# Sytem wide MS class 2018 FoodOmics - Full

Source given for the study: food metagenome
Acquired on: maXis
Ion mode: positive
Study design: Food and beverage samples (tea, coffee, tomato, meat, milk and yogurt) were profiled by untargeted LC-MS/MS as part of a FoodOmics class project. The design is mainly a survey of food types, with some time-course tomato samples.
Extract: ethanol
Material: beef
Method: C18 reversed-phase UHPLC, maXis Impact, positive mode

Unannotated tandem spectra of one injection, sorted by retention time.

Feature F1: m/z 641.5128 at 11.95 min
S [30-100%]: 641.5128 | M [5-30%]: 491.7977

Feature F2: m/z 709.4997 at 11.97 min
S [30-100%]: 641.5142 / 642.5164 | M [5-30%]: 643.5229 / 706.1407 | W [0-5%]: 90.9787 / 327.2279 / 641.4353 / 705.8003 / 707.1561

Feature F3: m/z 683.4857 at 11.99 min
S [30-100%]: 615.4968 / 616.5001 | M [5-30%]: 617.5023 | W [0-5%]: 90.9789

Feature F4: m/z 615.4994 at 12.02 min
S [30-100%]: 615.4983 / 615.5807

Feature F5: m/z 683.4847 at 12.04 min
S [30-100%]: 615.4982 / 616.5005 | M [5-30%]: 617.5064 | W [0-5%]: 90.9778

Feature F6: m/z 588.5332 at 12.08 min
S [30-100%]: 587.5512 / 588.5335 | M [5-30%]: 588.4774

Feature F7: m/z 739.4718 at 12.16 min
S [30-100%]: 603.4982 / 604.5015 | M [5-30%]: 605.5057 / 668.5276 | W [0-5%]: 158.9664 / 715.8165

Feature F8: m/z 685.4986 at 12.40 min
S [30-100%]: 617.5137 / 618.5145 | M [5-30%]: 619.5122 | W [0-5%]: 90.9763

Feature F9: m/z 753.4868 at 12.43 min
S [30-100%]: 617.5143 / 618.5157 | M [5-30%]: 619.5165 | W [0-5%]: 90.9758 / 158.9627

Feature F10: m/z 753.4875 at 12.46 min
S [30-100%]: 617.5125 / 618.5153 | M [5-30%]: 619.5151 | W [0-5%]: 90.9784 / 158.9641

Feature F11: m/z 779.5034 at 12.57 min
S [30-100%]: 643.5278 / 644.5311 | M [5-30%]: 645.5342

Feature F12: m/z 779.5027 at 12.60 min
S [30-100%]: 643.5275 / 644.5298 | M [5-30%]: 617.5193 / 645.5341

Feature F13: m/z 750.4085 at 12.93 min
S [30-100%]: 709.3786 / 710.3834 / 711.3771 | M [5-30%]: 712.3848 | W [0-5%]: 226.9519 / 693.3423

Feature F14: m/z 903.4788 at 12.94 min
S [30-100%]: 158.9646 / 226.9512 | M [5-30%]: 90.9826 / 294.9384 / 631.5280 / 632.5292

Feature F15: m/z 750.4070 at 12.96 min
S [30-100%]: 709.3812 / 710.3829 / 711.3808 | M [5-30%]: 712.3830

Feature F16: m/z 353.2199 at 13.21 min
S [30-100%]: 148.0872 / 230.1407 | M [5-30%]: 124.0876 / 231.1414 | W [0-5%]: 189.1142 / 213.1160 / 254.1427
